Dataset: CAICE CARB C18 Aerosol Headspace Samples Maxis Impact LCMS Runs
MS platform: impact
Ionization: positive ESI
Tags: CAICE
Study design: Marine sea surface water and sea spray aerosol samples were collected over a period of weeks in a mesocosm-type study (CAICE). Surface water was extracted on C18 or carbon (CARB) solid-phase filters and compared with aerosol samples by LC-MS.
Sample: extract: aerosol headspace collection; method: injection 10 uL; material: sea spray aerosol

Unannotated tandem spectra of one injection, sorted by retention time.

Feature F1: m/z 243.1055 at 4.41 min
98.974	100
119.059	58
132.067	70
133.076	86
157.078	53
158.080	56
159.090	58
171.095	51
182.079	60
183.093	62
185.071	95
200.094	82
226.109	83
227.112	59

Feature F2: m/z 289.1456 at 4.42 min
133.075	16
158.084	24
159.093	54
171.093	29
173.109	16
203.109	16
215.119	14
225.140	14
243.149	59
247.098	100
248.101	26
249.111	14
271.145	14
289.148	21

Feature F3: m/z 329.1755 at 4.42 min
116.068	18
119.060	16
123.080	100
124.084	18
133.075	44
145.074	14
147.093	13
159.091	14
173.070	83
174.077	16
189.104	26
191.086	13
229.136	19
253.134	25

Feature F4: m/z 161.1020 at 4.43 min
60.057	8
68.080	7
91.037	7
92.044	13
98.977	7
103.891	7
117.060	9
117.082	9
119.061	11
120.063	8
131.060	52
132.068	100
133.078	10
145.073	27

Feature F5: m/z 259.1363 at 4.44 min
98.975	8
131.059	10
157.078	5
158.084	17
159.092	100
160.094	8
169.077	8
183.093	24
184.101	9
185.109	16
186.115	7
199.124	45
201.103	29
241.136	8

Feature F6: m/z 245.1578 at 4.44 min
95.088	41
119.060	98
133.076	37
157.077	63
158.083	74
159.089	76
171.058	43
172.099	85
173.103	44
195.096	39
196.100	100
199.122	53
232.085	58
243.150	55

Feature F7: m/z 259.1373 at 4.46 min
145.076	14
158.082	6
159.092	8
169.076	8
170.084	9
171.091	6
183.093	7
184.099	17
185.109	100
186.115	23
196.100	7
197.109	5
211.124	19
241.135	6

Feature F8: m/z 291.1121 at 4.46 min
119.060	19
123.081	14
133.078	56
145.078	21
149.025	26
158.081	14
159.094	60
173.110	19
185.105	15
203.109	25
233.089	17
247.098	100
248.106	26
249.114	24

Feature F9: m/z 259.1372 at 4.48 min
131.061	5
145.077	17
146.083	5
169.076	8
170.085	10
183.093	10
184.100	15
185.108	100
186.115	24
196.100	5
197.106	8
210.115	6
211.124	20
241.134	6

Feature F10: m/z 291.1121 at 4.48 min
119.064	26
129.043	18
131.060	22
149.026	23
159.091	33
173.109	33
203.103	16
215.109	16
233.082	84
234.088	18
235.086	19
243.149	20
247.098	100
248.105	42

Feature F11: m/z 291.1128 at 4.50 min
132.070	16
149.026	15
173.108	21
203.107	27
209.931	18
219.105	14
233.085	30
235.092	16
235.133	13
243.150	20
247.100	100
248.100	20
249.106	26
289.148	15

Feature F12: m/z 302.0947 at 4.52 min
119.060	5
129.045	28
130.047	5
131.057	6
147.055	10
159.091	8
232.087	6
257.083	100
258.087	15
259.099	72
260.102	12
275.092	4
285.078	37
286.082	8
